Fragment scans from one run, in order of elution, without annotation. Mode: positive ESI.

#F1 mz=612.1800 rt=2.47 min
{149.0448,19  221.0840,28  223.0802,10  239.0947,18  285.0096,24  287.0059,21  299.0616,18  301.0588,13  355.0695,64  356.0704,36  357.0673,100  402.9823,13  417.0346,10  420.9914,12}

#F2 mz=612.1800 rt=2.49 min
{221.2586,4  223.2205,3  267.1170,3  281.1126,4  282.2439,3  283.2948,3  355.2240,59  356.1709,36  357.1508,100  371.2958,3  373.2466,8  514.0067,3  579.3489,7  595.0155,12}

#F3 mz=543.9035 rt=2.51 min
{365.4257,24  400.2048,31  439.6929,25  463.4752,24  481.4084,42  484.2126,24  486.4851,41  499.3176,100  508.4362,21  525.1795,39  526.0610,88  526.6772,36  527.3318,63  538.6394,23}

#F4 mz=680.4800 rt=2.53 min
{381.3820,25  524.3885,20  576.5651,26  580.7204,33  582.4835,35  583.2332,30  609.1314,24  617.5673,31  624.6319,41  636.3962,27  649.2921,23  662.4456,100  663.2313,78  671.3315,34}

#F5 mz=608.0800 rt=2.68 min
{204.2287,5  510.3143,8  545.4991,7  551.4810,54  552.6556,25  562.6140,8  563.4904,9  565.0832,5  572.5198,7  573.5674,8  589.7912,8  590.5001,24  591.5855,100  599.9523,8}

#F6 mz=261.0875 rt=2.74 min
{146.1868,7  147.1633,9  187.1837,5  201.2132,9  203.2449,5  205.1378,20  216.1697,31  219.1925,8  225.2761,8  226.2170,5  233.2562,17  242.2573,35  243.2211,100  244.2357,20}

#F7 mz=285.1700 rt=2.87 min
{140.1830,4  155.1469,3  183.2227,7  197.1602,5  207.2032,2  221.1982,9  223.2425,2  229.1745,20  239.2550,67  240.1276,5  249.2505,5  267.2292,100  268.1519,8}

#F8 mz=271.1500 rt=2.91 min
{141.1705,4  153.1780,7  167.1192,7  169.1387,13  195.2227,4  197.1577,24  207.2605,4  211.2472,5  215.2289,6  225.2201,100  225.9283,12  235.2950,15  253.3023,53  254.1100,5}

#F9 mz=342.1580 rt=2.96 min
{213.0979,16  240.2321,3  279.3220,5  281.3426,18  282.3126,3  285.3341,4  286.2922,6  297.3114,17  298.3207,5  310.3567,3  325.3048,100  326.0667,4  327.3171,3}

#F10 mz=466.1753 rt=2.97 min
{403.4115,3  409.2942,12  410.3030,5  420.4716,3  421.4515,3  447.4564,4  448.5463,16  449.3647,100  450.2178,4  457.3514,19  457.9836,14}

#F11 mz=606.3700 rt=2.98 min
{561.4699,2  571.4980,8  588.6525,7  589.5250,100  590.2615,4  598.0463,56}

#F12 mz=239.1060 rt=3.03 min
{133.0754,72  150.9973,12  155.0771,5  155.8875,3  165.1474,5  179.1968,11  194.2315,2  195.2096,13  197.2290,4  207.2293,7  221.2589,100  222.9245,3}

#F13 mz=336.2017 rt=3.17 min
{115.1486,18  139.1496,20  155.1008,8  169.1538,67  222.1429,9  251.1971,58  261.2116,7  273.3327,6  276.3470,9  291.1666,13  301.2967,25  317.6649,8  318.3145,100  319.2687,49}

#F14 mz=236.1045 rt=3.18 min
{97.1018,10  176.2131,2  178.0842,4  208.2430,3  217.2297,4  218.2170,17  219.2089,100}

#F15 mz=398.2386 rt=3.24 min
{113.0629,6  123.0989,7  131.1143,6  300.8474,11  329.3698,12  338.3110,7  352.3317,6  353.3469,6  363.3697,37  366.4045,17  380.3097,100  381.3378,45  389.2972,17  390.1108,24}

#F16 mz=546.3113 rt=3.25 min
{171.2026,79  443.3128,19  477.3391,20  479.4662,36  493.5370,12  499.4989,12  500.5373,65  501.4654,61  511.4850,22  514.5997,14  528.4941,100  529.4035,55  537.3839,14  538.0640,16}

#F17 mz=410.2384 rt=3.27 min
{123.1394,6  175.1086,8  246.2091,7  278.3449,5  323.3472,14  327.2537,15  328.2523,100  329.3056,25  350.2824,14  351.3066,7  352.3112,5  375.3810,8  392.3737,37  393.3664,10}

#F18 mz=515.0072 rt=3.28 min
{104.9923,37  186.9952,100  268.9983,58}

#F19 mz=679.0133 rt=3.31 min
{104.9922,12  186.9951,43  268.9982,100}

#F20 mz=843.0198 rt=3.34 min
{515.1714,22  597.1943,6  677.6276,3  679.1851,100  680.1715,5  760.5273,6  761.2264,36  825.9177,3}

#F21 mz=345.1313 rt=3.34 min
{104.9923,18  123.0416,13  137.0572,8  155.0679,4  180.8938,4  183.0627,4  197.0781,12  199.0362,8  213.0519,33  213.1092,11  262.9815,8  271.0941,61  271.1508,5  345.1294,100}

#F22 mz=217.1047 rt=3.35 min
{55.0801,5  98.1037,100  111.1459,17  114.0639,5  135.1263,7  138.1040,58  153.1537,11  155.1825,25  156.1036,46  169.2134,10  170.1263,5  172.1390,21  187.1447,55  200.1300,11}

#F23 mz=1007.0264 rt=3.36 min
{521.9591,12  529.8624,33  569.2262,11  689.5636,11  838.6462,70  840.3181,11  909.7733,24  921.9264,14  946.4509,41  965.5765,23  979.0281,11  988.8781,100  989.8807,27  991.1449,49}

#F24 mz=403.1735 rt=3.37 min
{123.0415,15  137.0571,14  181.0834,7  183.0625,6  195.0987,7  197.0571,5  197.0780,18  199.0362,12  211.0937,8  255.1198,14  271.0941,54  329.1328,10  329.1604,9  403.1698,100}

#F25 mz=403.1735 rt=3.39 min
{123.1465,8  137.1776,12  181.2192,10  195.1949,15  197.1241,20  199.0665,19  211.1422,17  255.1856,21  271.1995,100  329.2556,80  343.3034,9  345.3629,8  385.3853,13  386.3336,7}

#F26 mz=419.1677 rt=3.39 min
{123.0418,6  137.0569,6  197.0571,4  197.0785,4  199.0365,6  213.0520,42  213.1090,7  227.0678,11  255.1195,5  271.0940,42  287.0887,23  345.1302,45  387.1404,9  419.1667,100}

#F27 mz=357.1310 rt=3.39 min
{123.0416,8  128.9535,4  137.0573,6  140.1434,12  144.9277,7  191.0394,4  197.0786,7  199.0360,5  209.0779,17  225.0522,18  265.1068,4  269.1361,4  283.0949,23  357.1295,100}

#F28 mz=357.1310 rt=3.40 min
{137.1213,9  182.1125,6  197.1941,10  199.1464,11  209.1326,25  225.1219,46  265.2640,6  269.1694,20  283.1460,100  299.2566,6  327.2195,11  339.3258,29  340.2744,8  348.8839,12}

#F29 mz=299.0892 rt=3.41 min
{81.1132,6  139.1831,7  140.1062,82  140.8664,15  153.0954,4  223.1448,4  225.0905,100  226.1203,7  239.2629,21  253.2014,7  267.3102,9  270.3099,4  281.2596,52  282.3327,21}

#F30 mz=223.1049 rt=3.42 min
{109.1396,4  121.0631,7  123.1232,21  123.8509,6  124.8645,3  153.1841,3  161.1371,7  165.1435,15  177.2073,34  191.1514,3  205.1895,100  205.8772,7}

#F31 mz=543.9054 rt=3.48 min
{305.3512,25  403.1931,20  424.1924,16  469.3610,22  483.4656,23  484.1938,25  499.3233,65  500.2327,20  512.3525,39  513.5772,18  514.5368,16  525.3467,38  526.1085,91  527.2940,100}

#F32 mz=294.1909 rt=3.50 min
{123.1519,6  140.0207,6  144.8958,5  167.1117,5  181.2338,13  208.2490,6  212.1556,13  220.2423,9  231.0297,29  236.2340,5  249.3070,5  276.3230,100  277.2803,17  286.3131,7}

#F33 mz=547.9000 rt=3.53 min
{358.0688,16  361.3702,11  378.8055,12  443.1104,18  459.2876,13  473.5213,16  489.5600,17  504.2548,18  516.6042,12  529.6902,100  530.7815,57  531.6140,12  538.6483,13  539.9956,33}

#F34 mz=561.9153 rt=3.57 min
{151.1466,6  435.5197,6  463.3323,7  464.2483,8  503.9974,6  518.2056,10  525.8901,10  530.0261,100  543.9293,69  544.8705,22  545.4748,11  548.1427,7  553.1463,13  556.2712,13}

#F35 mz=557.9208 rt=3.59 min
{355.3654,4  408.2896,3  442.2478,3  478.4662,3  513.2946,4  514.2899,5  526.0662,100  526.8410,7  539.3800,8  540.3621,19  541.4131,8  544.1801,4  548.6306,4  549.6248,11}

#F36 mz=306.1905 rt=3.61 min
{150.1130,7  159.1114,14  161.1730,6  171.2145,6  177.1674,30  186.1566,6  230.2599,18  232.2278,10  245.0821,15  261.1608,7  271.3193,6  288.1707,100  289.2384,27  296.9303,8}

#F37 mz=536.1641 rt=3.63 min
{149.0447,58  167.0552,21  221.0840,11  223.0633,8  225.0425,7  239.0944,6  281.0509,54  299.0615,100  326.9662,4  341.0172,5  344.9758,34  355.0688,3  359.0281,13  415.0359,18}

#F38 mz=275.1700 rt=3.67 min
{59.9206,33  82.9278,30  111.1370,20  139.0657,100  145.1327,61  152.8033,29  183.2309,28  200.1393,67  202.8585,63  211.0190,36  227.8820,27}

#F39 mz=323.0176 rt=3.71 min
{150.9747,24  161.1108,22  167.2129,21  194.1517,56  211.0469,25  213.1234,25  235.2716,41  239.1315,100  250.2880,24  254.7690,24  261.7901,56  287.2583,64  304.2124,67  306.2370,64}

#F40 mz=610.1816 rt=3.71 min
{149.0448,16  167.0553,6  221.0840,25  225.0427,3  239.0945,16  281.0509,10  285.0094,28  299.0616,22  344.9761,6  355.0696,100  400.9847,9  415.0363,10  418.9950,9  489.0550,2}

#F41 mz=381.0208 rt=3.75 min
{181.2270,4  277.2690,3  283.1862,6  320.1440,4  321.2335,4  336.2453,5  337.3937,6  345.3727,6  349.3124,4  362.6876,33  363.3355,100  364.2430,14  372.0906,4  372.8894,7}

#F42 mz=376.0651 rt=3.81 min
{203.2329,4  286.3163,4  313.3792,5  317.2314,4  323.1728,6  332.4029,8  341.1693,58  344.4062,10  346.4052,5  358.4362,45  359.1934,100  360.0696,7  361.2223,4  367.8045,8}

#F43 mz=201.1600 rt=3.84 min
{58.0878,7  111.1087,8  123.1623,7  128.0181,7  129.1584,3  139.0500,4  153.1742,14  156.1716,47  168.2045,18  171.1880,100  171.8692,4  173.2135,13  183.1313,58  184.1537,20}

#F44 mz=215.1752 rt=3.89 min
{74.0817,85  99.1190,58  116.1515,24  123.1581,39  133.1549,4  141.1494,9  142.1042,6  156.1799,96  159.1658,7  168.1937,15  185.2124,100  187.2402,4  197.2300,77  198.1806,24}

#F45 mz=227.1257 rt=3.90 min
{123.1044,6  138.0414,3  151.0982,94  154.1193,7  163.2111,2  167.2089,6  169.1649,100  170.2127,4  181.2183,9  195.1263,34  197.2149,10  210.2583,16}

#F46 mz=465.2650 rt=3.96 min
{223.2080,4  249.2092,3  251.2341,5  265.3055,5  271.3026,3  407.3254,2  433.3466,4  446.5360,3  447.4115,12  448.3981,9  453.7502,3  456.8716,100  459.0446,3}

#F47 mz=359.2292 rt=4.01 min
{98.0963,4  103.0388,6  123.0416,16  137.0571,13  140.1438,5  143.1178,100  151.0725,7  197.0782,13  211.0937,20  213.1099,4  255.1203,10  271.1123,8  271.1515,9  285.1300,11}

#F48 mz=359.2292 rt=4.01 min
{123.0253,4  137.0992,6  143.0683,100  197.1921,4  211.1230,7  227.2325,3  255.2122,9  271.2734,13  285.2364,10  299.2880,3  301.3261,4  329.2807,3  341.3289,12  342.3386,16}

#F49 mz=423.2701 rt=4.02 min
{140.1434,70  151.0726,25  155.8630,16  161.0959,16  176.1723,15  210.8878,16  223.1049,100  323.7356,16  333.8413,16}

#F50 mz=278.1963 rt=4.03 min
{101.1221,2  137.1510,5  181.1652,11  204.1576,4  213.8071,2  215.1979,100  243.1585,3  260.2732,13  261.2971,6}

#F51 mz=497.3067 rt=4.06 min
{151.0725,34  163.0725,13  165.0880,30  195.0985,100  197.1141,3  227.1248,8  239.1008,3  239.1249,14  241.1422,3  271.1513,9}

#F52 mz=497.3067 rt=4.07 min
{165.2034,4  195.1625,17  227.1526,4  239.2158,11  271.2842,32  281.2512,15  365.4086,4  421.4432,18  423.1396,4  433.4940,8  439.4933,19  465.4559,100  479.4572,12  488.4222,7}

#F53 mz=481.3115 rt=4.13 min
{123.1539,20  157.0067,43  215.2150,14  239.1536,47  265.2198,47  369.2756,91  387.2758,56  405.3249,100  421.4371,16  423.3546,58  449.4737,18  463.4281,99  464.2835,19  472.9527,90}

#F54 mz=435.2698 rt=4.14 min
{187.2018,38  211.1066,17  229.1482,16  271.2583,17  289.1450,25  323.0062,27  341.3186,18  361.3529,47  372.2706,18  377.3522,17  401.4216,18  403.3778,36  417.3687,100  418.1688,16}

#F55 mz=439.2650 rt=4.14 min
{239.2411,27  251.2294,6  325.3387,7  363.4104,34  365.4174,12  375.3525,100  376.2638,7  379.4415,18  381.4628,39  383.4130,8  395.4058,16  407.3409,51  409.3805,51  421.4443,41}

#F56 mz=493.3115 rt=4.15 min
{169.0824,9  187.2261,97  239.2255,100  255.2343,9  267.3100,13  277.2915,11  399.4673,12  417.3241,17  419.4034,17  429.4772,12  461.4078,79  464.4108,32  475.4865,34  476.4152,11}

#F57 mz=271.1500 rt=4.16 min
{74.1031,31  113.0647,10  156.1347,100  171.2184,8  180.1755,10  181.2339,6  195.1521,98  197.0866,7  215.2561,4  225.2094,5  239.1862,6  241.2102,7  253.3091,37  254.3073,19}

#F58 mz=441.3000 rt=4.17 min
{187.2104,100  187.9103,7  269.3196,2  295.3044,3  309.2723,9  323.3687,2  344.4126,3  353.4097,5  367.3337,8  377.3650,3  381.3544,13  383.4276,6  409.4554,4  423.4344,15}

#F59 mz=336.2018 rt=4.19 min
{101.0501,19  115.1154,41  123.1374,68  141.1885,17  155.1898,18  173.1751,12  201.1774,12  215.2321,17  243.1982,11  261.3186,18  290.7344,19  291.3459,100  301.2183,34  319.3364,62}

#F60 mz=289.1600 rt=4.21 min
{126.0548,95  140.1436,100}

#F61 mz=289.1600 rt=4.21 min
{157.1812,12  168.1133,6  171.1683,7  172.0273,9  187.1437,6  217.1334,11  230.1300,13  241.8762,7  243.2181,14  247.2803,12  254.1905,22  257.2681,9  261.2633,12  272.2646,100}

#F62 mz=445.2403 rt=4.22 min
{137.0871,12  181.1832,38  183.1404,10  195.1853,66  237.2820,12  239.2320,15  253.2267,67  255.2516,10  311.3514,29  313.3115,53  371.3377,100  385.4297,10  427.3974,9  429.2720,34}

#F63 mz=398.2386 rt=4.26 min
{99.0251,9  177.1543,8  221.1855,8  257.2390,15  295.3115,24  310.3451,8  329.2119,44  338.2852,23  351.4185,11  353.3142,26  363.3878,100  376.4337,8  380.3542,85  381.3984,31}

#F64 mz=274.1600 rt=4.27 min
{101.0596,15  109.0647,8  111.0441,15  111.0805,30  113.0597,42  147.1168,7  169.1218,17  175.1117,8  183.1379,8  193.1218,64  211.1324,46  221.1170,50  239.1273,100  257.1383,25}

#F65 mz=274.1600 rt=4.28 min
{239.2638,25  257.2099,100  257.8961,12}

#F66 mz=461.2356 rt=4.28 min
{123.0415,35  137.0572,28  181.0833,52  183.0626,21  195.0988,54  197.0780,16  255.1199,100  269.1355,31  271.1512,18  329.1583,26  329.1909,23  387.2104,15  401.2508,21  461.2332,20}

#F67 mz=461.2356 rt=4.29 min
{137.1010,10  181.1378,16  195.1720,36  209.1980,10  237.2179,11  253.1985,18  255.2028,87  269.2139,34  271.2316,11  313.2579,20  329.2732,64  387.3222,100  401.3586,44  443.4106,13}

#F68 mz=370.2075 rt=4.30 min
{89.0984,4  133.0913,6  177.1921,16  221.1891,6  265.2852,20  353.3858,100}

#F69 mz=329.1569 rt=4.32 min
{123.0960,14  137.0426,36  138.0368,7  181.1984,15  183.1408,40  195.2411,21  197.1797,25  237.2769,9  239.2578,9  255.2202,100  256.0858,7  269.2386,5  271.2484,4  311.2334,8}

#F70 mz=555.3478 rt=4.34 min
{157.1349,15  181.1586,16  215.2002,23  409.3314,34  425.4351,17  427.2437,16  443.3994,27  461.3417,53  479.4513,100  481.4420,20  495.4843,23  497.4640,57  523.5275,14  537.5302,59}

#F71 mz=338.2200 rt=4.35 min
{100.9866,9  123.0662,66  124.0593,6  141.1377,14  171.2153,5  185.1913,8  203.2112,5  205.1616,6  206.1278,7  220.2524,8  254.1601,34  306.3337,8  320.3692,100  321.3991,48}

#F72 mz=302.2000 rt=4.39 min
{99.0699,11  123.0759,8  139.0084,5  173.1904,5  183.2061,4  227.0843,12  239.1639,100  239.9577,4  256.3069,5  257.3114,27  267.2390,18  283.7069,5  285.2463,53  286.1256,3}

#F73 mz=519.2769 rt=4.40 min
{181.1592,21  195.2266,42  253.2659,45  255.2204,49  267.2906,17  311.2929,18  313.3034,53  327.3230,40  371.4152,19  385.4049,13  387.3548,57  445.4137,100  459.4710,34  487.4313,15}

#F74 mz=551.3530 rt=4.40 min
{123.0416,58  137.0572,34  181.0834,40  187.1438,94  195.0985,75  197.0779,52  211.0937,51  255.1197,100  269.1366,39  271.0959,52  329.1576,43  345.1263,42  495.2646,54  519.2495,41}

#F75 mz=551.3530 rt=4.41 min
{187.1976,100  227.2030,32  245.1864,28  267.1631,31  271.2051,29  329.2556,36  345.2496,29  419.3999,32  457.4572,28  475.4361,42  477.3831,60  495.4973,38  519.4880,49  533.4553,50}

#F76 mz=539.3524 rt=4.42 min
{123.0565,22  181.1451,31  215.1304,69  409.3892,14  427.2630,15  445.3440,50  463.3615,100  481.4007,33  506.3202,12  507.4794,9  521.6008,24  522.3428,31  530.4210,27  531.0941,13}

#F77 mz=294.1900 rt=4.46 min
{127.0292,2  149.0911,3  158.9638,3  166.1978,6  194.0770,3  221.0856,4  241.9984,3  250.2026,3  265.1053,3  265.7328,3  274.8188,5  276.2903,100  277.1264,12}

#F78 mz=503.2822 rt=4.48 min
{133.0858,40  179.1040,17  181.0833,60  195.0988,87  197.1146,20  239.1252,48  253.1409,100  255.1200,19  297.1670,37  311.1826,77  369.2238,17  371.2039,45  429.2451,34  503.2833,46}

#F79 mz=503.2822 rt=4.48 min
{133.0963,16  181.0969,17  195.1584,48  221.1990,16  239.2064,21  253.2165,68  309.2275,16  311.2658,71  369.3548,32  371.2939,51  397.4303,16  429.3694,100  485.3984,85  486.3630,35}

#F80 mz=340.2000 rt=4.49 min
{140.1673,17  182.9889,14  186.2299,7  209.2404,9  250.2708,68  251.0667,19  252.2887,8  267.2252,7  268.2960,5  293.1444,9  294.2397,17  322.3797,100  323.3535,29  325.3518,7}

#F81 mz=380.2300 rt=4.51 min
{97.1312,17  99.1127,16  113.0330,15  115.1387,9  123.1270,17  127.1640,9  157.0602,12  259.2857,6  271.3364,7  292.3446,7  299.2861,6  335.2565,27  362.3800,100  363.3319,27}

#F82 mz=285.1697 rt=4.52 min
{123.1511,16  138.1032,12  140.1416,23  156.1825,10  167.1783,11  183.1874,37  197.1525,17  211.1761,14  221.1859,10  239.2264,44  249.2830,10  253.2535,23  267.2476,100  268.2862,13}

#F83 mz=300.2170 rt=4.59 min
{154.1698,6  156.1421,8  180.1907,8  200.2408,7  209.2461,9  210.2548,9  212.2314,6  237.0873,14  242.3078,15  255.2480,59  264.9589,10  268.2846,16  282.3392,62  283.2170,100}

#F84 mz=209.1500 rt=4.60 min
{113.0598,2  123.0806,1  127.0727,4  135.0805,3  135.1169,2  139.0727,58  149.0961,3  151.0755,2  163.1117,3  167.1067,3  180.1242,2  191.1067,4  191.1430,2  209.1510,100}

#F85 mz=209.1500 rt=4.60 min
{113.1037,5  123.1293,2  133.1263,3  139.1085,100  149.1647,8  151.1898,6  153.0633,4  163.2055,9  167.1320,14  173.1989,3  177.0845,2  179.1695,2  181.2280,5  191.2341,75}

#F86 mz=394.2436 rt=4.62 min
{97.1302,7  123.1224,9  125.1123,9  157.0716,5  209.2634,19  289.2296,5  295.3224,5  313.3175,6  331.3289,9  336.3927,5  359.3840,13  362.2741,7  376.3407,52  377.3517,100}

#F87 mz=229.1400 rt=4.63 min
{102.1224,3  113.0743,3  138.1421,5  156.1698,4  169.1357,17  170.1787,3  175.2211,3  183.2124,33  183.9400,4  193.2112,15  197.0775,3  201.2418,6  211.2137,100  212.2065,21}

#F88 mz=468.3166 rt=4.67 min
{111.0991,7  278.2874,7  329.3901,9  337.2629,9  353.3723,16  387.3651,56  404.7903,20  405.4489,100  422.8171,12  423.4393,55  424.3988,7  436.4987,10  450.4832,57  451.4962,19}

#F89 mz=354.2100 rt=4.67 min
{103.0650,6  113.0994,6  123.0847,6  138.1248,8  179.2208,5  180.2280,5  241.2587,7  291.3531,17  307.3565,10  317.3696,5  319.3304,19  322.3261,7  336.3180,100  337.3664,17}

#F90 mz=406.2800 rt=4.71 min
{111.1020,7  123.1121,13  155.1616,10  157.0727,14  167.1635,12  171.1381,7  225.2028,16  291.3238,11  304.2620,24  309.3233,56  325.2754,89  343.2554,100  388.3979,36  389.3393,15}

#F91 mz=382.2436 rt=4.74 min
{125.1484,7  141.1193,9  185.2326,6  289.2834,7  293.1389,6  308.3508,22  322.3972,10  323.3525,7  337.3715,9  347.3579,10  350.3839,6  363.3317,8  364.3893,100  365.3269,28}

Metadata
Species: Homo sapiens
Acquired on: LTQ Orbitrap Velos
Preparation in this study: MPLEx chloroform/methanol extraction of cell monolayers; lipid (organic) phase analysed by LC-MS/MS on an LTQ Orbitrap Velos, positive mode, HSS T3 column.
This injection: treatment: mock infection; method: lipidomics LC-MS/MS positive mode, HSS T3 column, LTQ Orbitrap Velos; time: 24 h; material: primary human airway epithelial cells
Dataset: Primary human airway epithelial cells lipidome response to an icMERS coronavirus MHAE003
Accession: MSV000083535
